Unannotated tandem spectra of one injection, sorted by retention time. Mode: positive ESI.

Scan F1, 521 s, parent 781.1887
223.0661 = 10
225.0391 = 6
267.9967 = 7
285.0115 = 6
355.0731 = 8
356.0719 = 7
359.0188 = 6
361.0302 = 7
779.5162 = 9
781.1873 = 100

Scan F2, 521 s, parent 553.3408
155.0602 = 10
441.2120 = 14
442.2245 = 19
473.2611 = 10
497.2792 = 100
498.2792 = 21
499.3029 = 11
550.2908 = 12
551.3547 = 11
551.6451 = 11

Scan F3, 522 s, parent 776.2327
225.0425 = 35
266.9965 = 46
281.0504 = 26
285.0098 = 34
299.0611 = 34
301.0551 = 30
355.0696 = 100
356.0686 = 44
357.0659 = 29
359.0250 = 31

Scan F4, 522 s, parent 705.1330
130.1606 = 46
155.0751 = 41
175.1234 = 45
177.1441 = 44
229.0703 = 43
447.3017 = 43
579.9683 = 40
702.4725 = 55
702.8083 = 49
703.2189 = 100

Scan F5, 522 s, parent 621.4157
136.1175 = 9
151.9605 = 9
219.7917 = 9
311.3059 = 10
350.3984 = 9
447.2512 = 10
512.4190 = 9
619.4095 = 26
619.8923 = 10
621.4147 = 100

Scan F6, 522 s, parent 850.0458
62.8867 = 17
115.0773 = 17
126.8508 = 17
164.1134 = 18
219.1460 = 18
288.0127 = 17
330.8582 = 22
355.0708 = 20
808.0013 = 100
847.2526 = 23

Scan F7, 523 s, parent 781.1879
223.0600 = 4
225.0437 = 4
268.9962 = 5
286.0062 = 4
287.0039 = 4
300.0635 = 5
355.0660 = 4
356.0695 = 4
358.0637 = 4
781.1855 = 100

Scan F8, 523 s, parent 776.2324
223.0646 = 55
225.0441 = 45
266.9976 = 53
281.0514 = 48
285.0067 = 41
299.0595 = 59
355.0680 = 100
356.0715 = 39
357.0656 = 32
359.0272 = 42

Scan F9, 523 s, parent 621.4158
196.8757 = 13
219.7741 = 16
267.1260 = 19
412.3424 = 14
519.3403 = 15
580.8946 = 19
618.4386 = 13
619.4081 = 29
619.4562 = 25
621.4170 = 100

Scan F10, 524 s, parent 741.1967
147.0660 = 94
149.0457 = 100
221.0818 = 56
225.0416 = 60
239.0955 = 66
281.0494 = 72
299.0545 = 87
300.0631 = 53
344.9765 = 63
415.0339 = 57

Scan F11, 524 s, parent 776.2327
223.0655 = 56
225.0445 = 45
266.9982 = 34
281.0505 = 54
285.0096 = 46
299.0620 = 75
355.0692 = 100
356.0689 = 41
357.0676 = 34
359.0282 = 42

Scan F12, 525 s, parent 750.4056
215.0699 = 6
521.2203 = 7
653.3286 = 8
693.3486 = 23
694.3486 = 16
695.3520 = 11
709.3774 = 100
710.3847 = 46
711.3766 = 65
712.3796 = 26

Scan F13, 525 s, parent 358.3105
106.0653 = 14
202.1186 = 15
207.1609 = 14
244.1715 = 19
272.1987 = 15
328.2599 = 14
342.2835 = 52
343.2917 = 40
346.6794 = 14
358.3094 = 100

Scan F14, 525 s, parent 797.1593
107.9636 = 46
114.0655 = 61
117.1018 = 48
130.1631 = 43
302.8556 = 41
371.2509 = 45
379.2394 = 46
435.2737 = 45
795.0195 = 46
795.5489 = 100

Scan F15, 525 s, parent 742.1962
193.1183 = 39
221.0881 = 34
225.0457 = 35
281.0506 = 37
285.0159 = 35
299.0610 = 100
300.0547 = 44
326.9661 = 29
341.0118 = 41
359.0248 = 47

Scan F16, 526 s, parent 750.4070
631.4164 = 10
653.3099 = 15
693.3498 = 13
694.3620 = 12
695.3492 = 13
709.3801 = 100
710.3796 = 51
711.3824 = 59
712.3821 = 19
713.3951 = 11

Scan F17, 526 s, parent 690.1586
221.0826 = 28
226.0393 = 39
227.0368 = 27
240.0993 = 28
287.0020 = 27
342.0144 = 35
344.0148 = 37
361.0229 = 40
403.9771 = 27
690.1567 = 100

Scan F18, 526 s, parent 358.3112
140.1456 = 28
177.0833 = 25
181.0115 = 27
187.1030 = 27
230.1592 = 30
246.1816 = 24
271.0866 = 26
333.0161 = 24
342.2757 = 52
358.3078 = 100

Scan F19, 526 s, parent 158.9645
96.1322 = 59
115.0583 = 56
117.0652 = 53
120.0798 = 54
131.0660 = 50
142.0662 = 76
143.0781 = 54
144.0746 = 56
145.0755 = 100
146.0836 = 52

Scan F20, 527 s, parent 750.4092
632.3928 = 11
653.3181 = 12
680.4481 = 9
694.3484 = 12
695.3415 = 9
709.3765 = 100
710.3812 = 54
711.3777 = 39
712.3842 = 17
713.3998 = 10

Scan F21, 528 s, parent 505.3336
134.0172 = 12
135.0768 = 12
182.8933 = 12
189.9997 = 12
204.0812 = 12
270.3069 = 11
331.2034 = 14
340.8264 = 14
500.5403 = 12
505.3312 = 100

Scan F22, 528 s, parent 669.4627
131.0044 = 16
243.9349 = 19
367.1813 = 17
391.2236 = 18
505.3162 = 28
625.5314 = 15
637.4149 = 18
657.1068 = 16
666.2094 = 26
669.4616 = 100

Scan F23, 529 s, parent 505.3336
120.9842 = 16
141.0280 = 15
154.1272 = 14
185.1395 = 17
223.1266 = 13
276.1264 = 15
284.8562 = 15
431.2419 = 14
457.2568 = 14
505.3301 = 100

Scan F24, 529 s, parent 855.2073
185.9963 = 57
227.0293 = 60
291.2269 = 56
452.7946 = 58
465.7998 = 75
524.3364 = 62
835.5726 = 58
852.5879 = 100
853.2646 = 64
853.5773 = 85

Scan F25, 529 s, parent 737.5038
114.9534 = 18
128.1384 = 22
133.9825 = 17
150.1259 = 20
155.1097 = 18
175.1233 = 20
314.2166 = 19
413.8954 = 19
691.4099 = 19
737.4984 = 100

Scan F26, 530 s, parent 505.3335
125.1260 = 19
134.0931 = 18
184.8877 = 19
217.1205 = 18
280.1061 = 20
314.1777 = 22
369.1172 = 18
433.1825 = 18
503.3304 = 24
505.3292 = 100

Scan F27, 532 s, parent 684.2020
149.0434 = 87
221.0804 = 73
225.0414 = 50
239.0980 = 76
281.0524 = 49
343.0091 = 49
355.0686 = 70
359.0301 = 100
360.0292 = 55
400.9876 = 97

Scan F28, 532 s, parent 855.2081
117.0909 = 37
243.9425 = 38
290.8738 = 33
319.2039 = 32
355.0728 = 68
373.0934 = 30
531.6815 = 33
852.5983 = 33
853.5827 = 43
855.2043 = 100

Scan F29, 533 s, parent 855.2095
225.0406 = 49
226.9523 = 43
268.0082 = 28
299.0653 = 35
343.0174 = 25
355.0747 = 27
372.0985 = 43
844.1791 = 28
853.5820 = 39
855.2057 = 100

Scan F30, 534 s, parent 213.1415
96.0786 = 83
96.9946 = 72
129.0677 = 69
130.0812 = 73
131.9401 = 69
156.0811 = 73
158.0987 = 79
168.0778 = 66
171.1002 = 100
209.1046 = 75

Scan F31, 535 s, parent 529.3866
123.1143 = 49
125.1216 = 28
140.1420 = 100
141.1456 = 35
324.2518 = 30
342.2558 = 35
343.0529 = 31
482.3824 = 27
526.4397 = 28
527.3397 = 27

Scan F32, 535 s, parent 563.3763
96.9436 = 10
158.9666 = 19
202.8944 = 10
253.7807 = 10
292.8664 = 10
310.2987 = 11
388.7276 = 10
561.3381 = 22
561.3845 = 40
563.3777 = 100

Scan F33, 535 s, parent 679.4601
117.0930 = 85
118.9742 = 71
175.1365 = 81
197.0962 = 97
321.7836 = 77
468.7169 = 74
589.3240 = 77
677.4174 = 91
677.4738 = 100
677.9373 = 74

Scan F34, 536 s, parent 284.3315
171.0996 = 30
173.1273 = 32
184.1093 = 33
185.1224 = 42
198.1309 = 41
198.8634 = 30
213.1504 = 30
224.1424 = 46
253.7839 = 29
284.3309 = 100

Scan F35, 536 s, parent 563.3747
149.1302 = 16
179.0778 = 18
226.9484 = 18
241.2101 = 22
255.8617 = 23
307.7831 = 17
317.1873 = 17
532.2967 = 17
561.3798 = 65
563.3728 = 100

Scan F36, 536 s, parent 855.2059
113.0642 = 30
158.9568 = 35
223.0613 = 31
285.0083 = 30
355.0811 = 39
469.9717 = 33
591.3600 = 28
851.8469 = 28
853.5838 = 33
855.2015 = 100

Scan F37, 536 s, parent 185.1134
120.0884 = 47
131.0682 = 50
141.0564 = 50
155.0593 = 52
157.0784 = 100
158.0990 = 50
169.0740 = 89
170.0820 = 90
170.1002 = 100
171.0829 = 60

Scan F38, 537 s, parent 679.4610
147.0641 = 89
223.0732 = 60
227.9510 = 53
334.2081 = 53
346.7975 = 60
413.2277 = 72
463.2690 = 62
638.5510 = 55
640.4283 = 71
677.4297 = 100

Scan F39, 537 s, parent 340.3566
104.1188 = 58
112.0761 = 66
123.1184 = 54
157.0843 = 56
206.1565 = 69
227.1736 = 53
228.1917 = 56
254.1869 = 56
271.1553 = 68
338.2484 = 100

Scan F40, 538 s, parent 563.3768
158.9648 = 41
299.1916 = 21
350.2087 = 24
432.2474 = 25
465.8949 = 23
514.2908 = 20
560.8135 = 20
561.3685 = 47
561.4830 = 20
563.3759 = 100

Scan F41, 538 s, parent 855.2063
117.1061 = 34
223.0615 = 30
226.9546 = 75
272.9576 = 29
302.0489 = 29
415.0357 = 28
429.1070 = 30
852.5733 = 34
853.5781 = 71
855.2097 = 100

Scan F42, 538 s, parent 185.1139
95.9781 = 58
116.9734 = 100
118.9679 = 60
128.0606 = 86
154.0533 = 49
155.0596 = 60
169.0751 = 52
169.9706 = 57
170.0863 = 70
171.0954 = 86

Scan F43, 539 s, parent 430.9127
158.9638 = 100
195.1037 = 26
205.9937 = 31
272.1953 = 25
295.1533 = 30
311.2956 = 55
356.1860 = 25
362.2290 = 26
386.2637 = 25
429.3640 = 32

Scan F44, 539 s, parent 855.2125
226.9501 = 47
281.0500 = 52
300.0606 = 32
301.0532 = 35
341.0215 = 30
343.0232 = 31
356.0774 = 63
373.0995 = 31
853.5912 = 31
855.2044 = 100

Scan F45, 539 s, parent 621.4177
107.9656 = 12
226.9530 = 12
313.1842 = 12
341.3597 = 15
346.7126 = 13
506.4402 = 12
574.5036 = 18
617.1674 = 13
619.4628 = 16
621.4147 = 100

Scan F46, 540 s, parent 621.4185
117.0715 = 15
129.9858 = 14
198.1203 = 14
340.3526 = 18
393.2023 = 14
612.3505 = 15
617.4064 = 13
618.1584 = 14
619.3976 = 15
621.4185 = 100

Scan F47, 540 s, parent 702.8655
158.9634 = 39
201.2393 = 33
226.9501 = 100
227.1944 = 35
451.2842 = 35
495.9688 = 35
580.0120 = 35
677.8495 = 33
698.9747 = 47
699.9843 = 50

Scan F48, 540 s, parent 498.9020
114.0930 = 53
158.9658 = 100
184.8884 = 48
226.9491 = 94
328.1774 = 55
338.2372 = 57
340.1837 = 57
414.2966 = 52
447.2175 = 63
496.3500 = 48

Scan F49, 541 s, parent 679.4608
147.0786 = 35
208.0468 = 35
225.0336 = 45
231.1989 = 38
391.2393 = 37
605.3594 = 36
676.8135 = 50
677.0414 = 38
677.4544 = 66
679.4534 = 100

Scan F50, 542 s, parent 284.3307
122.9561 = 23
170.0940 = 27
184.1125 = 23
185.1211 = 22
197.1171 = 27
198.1250 = 44
210.1286 = 30
212.1507 = 35
224.1415 = 27
284.3303 = 100

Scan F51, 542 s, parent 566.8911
183.1223 = 39
226.9518 = 90
297.2770 = 39
407.8845 = 46
455.2548 = 34
505.2896 = 36
563.3782 = 100
564.3763 = 73
564.8552 = 42
565.3719 = 38

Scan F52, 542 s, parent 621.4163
155.0578 = 12
284.8599 = 12
296.1696 = 13
324.8472 = 11
571.4637 = 11
581.4463 = 12
583.8484 = 15
619.3900 = 24
619.4464 = 12
621.4155 = 100

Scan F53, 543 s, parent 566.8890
90.9750 = 63
104.9959 = 42
108.0835 = 42
158.9617 = 100
225.0993 = 38
226.9466 = 78
482.4239 = 37
563.3754 = 96
564.3832 = 69
565.3776 = 47

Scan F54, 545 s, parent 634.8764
90.9752 = 46
120.9843 = 51
129.9872 = 49
158.9681 = 100
196.9360 = 54
226.9540 = 75
237.0980 = 59
310.2217 = 50
362.9336 = 47
565.4937 = 57

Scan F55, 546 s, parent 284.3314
174.8654 = 15
184.1150 = 40
185.1190 = 31
198.1256 = 29
212.1115 = 17
212.1450 = 19
248.1182 = 15
268.2070 = 21
282.1771 = 20
284.3318 = 100

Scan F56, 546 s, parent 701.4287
90.9809 = 19
226.9537 = 52
256.9646 = 18
269.0388 = 29
315.2020 = 19
462.7767 = 20
698.4802 = 25
699.4093 = 19
699.4720 = 100
701.4269 = 36

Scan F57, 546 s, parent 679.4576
135.0121 = 17
158.9646 = 18
220.9322 = 17
270.9815 = 18
352.2264 = 19
425.2782 = 20
439.1978 = 22
473.2439 = 20
677.4525 = 33
679.4565 = 100

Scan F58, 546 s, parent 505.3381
155.0628 = 69
156.1751 = 74
171.0647 = 74
184.8926 = 99
200.8640 = 81
245.0865 = 68
312.3040 = 73
376.7972 = 68
405.2517 = 70
505.3315 = 100

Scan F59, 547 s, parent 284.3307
117.9000 = 14
137.9628 = 15
143.1110 = 15
184.1100 = 28
198.1255 = 15
212.1405 = 15
267.1032 = 15
271.1221 = 14
282.2195 = 37
284.3305 = 100

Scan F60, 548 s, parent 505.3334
120.0470 = 30
202.1496 = 24
319.2894 = 33
320.2468 = 27
334.0773 = 27
336.6652 = 26
358.0363 = 26
385.2276 = 29
447.3860 = 26
505.3371 = 100

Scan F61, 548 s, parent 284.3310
99.9352 = 25
154.1248 = 24
156.0855 = 26
164.2128 = 27
185.1234 = 32
196.1154 = 27
198.1264 = 63
212.1460 = 46
228.0983 = 26
284.3282 = 100

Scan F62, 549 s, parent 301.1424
88.9346 = 48
141.0777 = 46
182.0974 = 49
183.1044 = 53
201.1490 = 48
210.9939 = 46
254.1074 = 50
286.1511 = 45
299.2093 = 100
299.3371 = 44

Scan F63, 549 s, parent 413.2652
159.0836 = 34
185.0503 = 30
191.1170 = 100
192.1236 = 27
193.0821 = 32
199.0037 = 26
213.0167 = 30
233.1306 = 31
313.1980 = 28
383.9316 = 28

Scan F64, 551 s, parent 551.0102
114.9641 = 27
115.9645 = 100
117.9606 = 34
166.9429 = 32
186.0696 = 26
229.9234 = 27
247.9405 = 29
280.1395 = 27
381.1986 = 28
385.9894 = 27

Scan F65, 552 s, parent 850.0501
177.9900 = 22
181.8423 = 24
211.8389 = 21
297.6852 = 22
323.1559 = 26
359.0317 = 23
379.1109 = 22
411.9258 = 21
656.9688 = 22
807.9989 = 100

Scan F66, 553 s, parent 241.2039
75.0381 = 49
95.0875 = 59
114.9548 = 33
123.1154 = 100
165.1195 = 37
168.9238 = 34
170.1062 = 37
171.1105 = 53
183.0952 = 34
204.1864 = 37

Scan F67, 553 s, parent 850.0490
202.1098 = 19
211.9375 = 21
295.1906 = 19
353.9878 = 21
368.3492 = 20
431.9533 = 20
440.9972 = 19
803.8288 = 21
807.9937 = 100
809.0065 = 18

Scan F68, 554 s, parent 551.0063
95.0129 = 53
115.9639 = 90
117.9594 = 100
225.1304 = 70
341.1754 = 53
348.9541 = 56
374.8369 = 54
385.4461 = 54
525.9440 = 55
549.3173 = 56

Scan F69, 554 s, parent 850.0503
175.9777 = 14
320.9272 = 15
332.1989 = 13
335.1109 = 13
340.9181 = 14
359.0309 = 13
675.9809 = 18
676.9714 = 13
807.9986 = 100
808.9700 = 19

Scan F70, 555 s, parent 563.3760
49.9721 = 14
181.0327 = 21
222.8770 = 17
292.8221 = 14
308.1497 = 14
341.9773 = 17
352.8353 = 14
493.2462 = 14
561.3959 = 15
563.3713 = 100

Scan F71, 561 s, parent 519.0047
214.9187 = 100
220.8373 = 75
232.9269 = 63
368.9758 = 74
381.1869 = 79
413.8976 = 67
429.2066 = 64
438.3677 = 74
447.4740 = 88
470.0880 = 67

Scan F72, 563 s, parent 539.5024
153.9864 = 40
318.9264 = 39
336.8730 = 40
348.9838 = 39
395.4855 = 100
395.9893 = 66
424.4788 = 77
442.4834 = 53
453.9456 = 39
523.9536 = 46

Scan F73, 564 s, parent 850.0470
328.9697 = 12
501.7160 = 11
563.9527 = 19
621.0339 = 14
671.1290 = 11
675.9432 = 13
675.9952 = 29
807.9995 = 100
809.0067 = 12
809.0286 = 22

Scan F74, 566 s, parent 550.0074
65.9406 = 32
113.9653 = 40
115.9578 = 100
117.9623 = 36
133.9691 = 38
146.0568 = 37
200.7875 = 30
317.8359 = 29
330.9229 = 33
412.3739 = 30

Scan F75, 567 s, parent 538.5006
187.9911 = 59
289.1347 = 62
297.8806 = 79
349.3443 = 71
387.4685 = 62
395.4760 = 67
404.4781 = 71
433.9465 = 92
507.4966 = 100
525.9175 = 60

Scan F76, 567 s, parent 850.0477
225.0093 = 18
349.0096 = 16
471.9543 = 14
595.8106 = 15
641.6166 = 15
661.0095 = 13
697.8929 = 15
706.0453 = 13
807.9929 = 100
809.0060 = 22

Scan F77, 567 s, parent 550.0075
115.9613 = 100
116.9624 = 18
117.9580 = 25
133.9706 = 15
166.9375 = 20
175.9885 = 16
178.1625 = 15
229.9186 = 20
442.0756 = 18
454.9303 = 16

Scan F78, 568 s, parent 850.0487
139.9898 = 21
164.9582 = 21
267.9979 = 17
346.9897 = 17
431.9568 = 18
460.0098 = 17
601.8696 = 19
675.9705 = 24
807.9980 = 100
809.0118 = 66

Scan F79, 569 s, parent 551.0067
109.8868 = 31
115.9605 = 100
117.9609 = 39
250.0653 = 31
272.9537 = 26
299.9315 = 26
367.4516 = 31
426.3165 = 27
439.4640 = 36
488.3249 = 26

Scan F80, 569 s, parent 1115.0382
131.8667 = 10
139.9709 = 12
194.0346 = 100
196.0352 = 37
240.1136 = 11
540.7416 = 10
570.3118 = 8
715.8312 = 9
762.5684 = 13
943.9714 = 9

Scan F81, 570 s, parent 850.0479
165.9516 = 22
236.9554 = 30
339.9410 = 22
431.9468 = 23
563.9679 = 42
631.1033 = 28
675.9756 = 28
807.9970 = 100
808.9835 = 22
809.0524 = 35

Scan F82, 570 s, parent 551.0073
113.9645 = 60
115.9592 = 100
117.9604 = 31
133.9700 = 48
226.8672 = 24
247.9402 = 23
271.9452 = 24
302.7405 = 23
354.7180 = 26
485.8696 = 33

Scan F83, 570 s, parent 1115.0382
152.1321 = 16
171.9872 = 15
194.0347 = 100
195.0964 = 14
196.0346 = 51
498.4979 = 16
513.4597 = 16
715.7941 = 14
878.7004 = 16
984.9626 = 16

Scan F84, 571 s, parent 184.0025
96.9416 = 37
97.9674 = 39
99.9690 = 36
101.9519 = 100
111.9621 = 39
125.8751 = 42
128.9643 = 41
154.9485 = 38
161.9455 = 41
169.1202 = 40

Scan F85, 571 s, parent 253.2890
129.0686 = 46
150.9195 = 100
158.9154 = 40
158.9380 = 51
165.8978 = 42
187.9231 = 45
191.9094 = 52
197.1074 = 41
213.9239 = 45
237.1408 = 41

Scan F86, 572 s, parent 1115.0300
63.8992 = 15
71.0948 = 17
176.0341 = 16
194.0352 = 100
195.0409 = 30
196.0311 = 71
197.1213 = 16
200.1199 = 19
562.8790 = 19
922.0267 = 20

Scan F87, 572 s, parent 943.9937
136.0802 = 20
278.2007 = 20
291.8454 = 27
404.9310 = 21
418.8053 = 21
761.2012 = 22
763.7733 = 19
827.9841 = 24
888.5756 = 24
943.9835 = 100

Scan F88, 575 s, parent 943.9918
59.0883 = 15
451.5037 = 20
461.1292 = 18
580.7594 = 18
746.2510 = 20
781.2703 = 15
800.7614 = 18
876.4424 = 18
921.9788 = 26
943.9908 = 100

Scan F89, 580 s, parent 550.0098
69.9049 = 30
115.9577 = 100
117.9554 = 29
158.9229 = 31
166.9454 = 47
246.9968 = 29
299.9447 = 31
321.9357 = 47
385.4733 = 32
399.3311 = 31

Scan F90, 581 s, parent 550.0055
115.9605 = 100
119.9575 = 66
140.1171 = 39
166.9531 = 40
212.9207 = 39
222.9660 = 49
226.8973 = 43
234.9665 = 44
367.9403 = 39
375.8894 = 43

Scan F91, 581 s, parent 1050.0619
129.0530 = 100
130.0538 = 28
319.9259 = 26
470.4633 = 26
593.6025 = 32
783.5695 = 26
789.9953 = 35
790.1072 = 26
820.2589 = 31
1023.9887 = 36

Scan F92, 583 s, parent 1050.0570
129.0499 = 100
130.1582 = 37
455.8490 = 42
456.0020 = 35
584.9062 = 36
759.3735 = 44
792.8398 = 35
851.7244 = 38
861.7796 = 37
966.7212 = 35

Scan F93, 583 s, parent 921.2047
321.9271 = 14
341.9392 = 11
433.9414 = 11
453.9510 = 13
545.9515 = 11
565.9625 = 29
657.9603 = 14
677.9785 = 63
789.9872 = 100
790.9903 = 19

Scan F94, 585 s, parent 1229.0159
230.1587 = 49
307.2592 = 35
566.9138 = 50
644.0087 = 36
728.3410 = 43
944.0450 = 36
944.9820 = 41
967.9650 = 38
1098.0007 = 40
1229.0179 = 100

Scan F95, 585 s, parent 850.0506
299.9212 = 14
342.9825 = 13
348.9984 = 13
564.9724 = 12
675.9825 = 35
676.9781 = 13
694.0075 = 12
807.9974 = 100
808.9870 = 29
810.0050 = 14

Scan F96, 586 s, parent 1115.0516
176.8869 = 22
179.8908 = 23
191.7924 = 24
192.0252 = 23
194.0356 = 100
195.1366 = 24
196.0326 = 77
200.0014 = 25
206.0303 = 23
223.1145 = 25

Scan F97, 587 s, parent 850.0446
236.9629 = 12
245.9400 = 23
446.6783 = 12
523.8303 = 12
554.7767 = 12
555.4144 = 17
675.9759 = 21
693.9886 = 18
807.9984 = 100
809.0048 = 13

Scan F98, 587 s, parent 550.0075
115.9597 = 100
129.9448 = 33
133.9690 = 33
166.9411 = 36
204.9662 = 41
306.1542 = 32
324.8395 = 41
381.3304 = 32
472.0705 = 35
523.8849 = 44

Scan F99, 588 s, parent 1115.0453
150.9756 = 32
193.0265 = 26
194.0337 = 100
196.0322 = 92
197.0402 = 23
204.0343 = 23
225.0034 = 30
582.9291 = 24
789.7936 = 25
836.7173 = 27

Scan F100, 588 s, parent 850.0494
157.1439 = 13
543.9581 = 21
563.9749 = 21
598.9387 = 15
635.9595 = 17
640.3268 = 13
655.9550 = 17
675.9687 = 23
807.9906 = 100
808.9879 = 33

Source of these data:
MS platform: maXis
Preparation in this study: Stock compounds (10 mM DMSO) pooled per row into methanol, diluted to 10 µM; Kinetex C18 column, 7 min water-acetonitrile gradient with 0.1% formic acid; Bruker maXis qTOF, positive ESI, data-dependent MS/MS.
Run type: standard
Extract: methanol
Dose: 10 µM
Dataset: NIH Pharmacologically Active Library
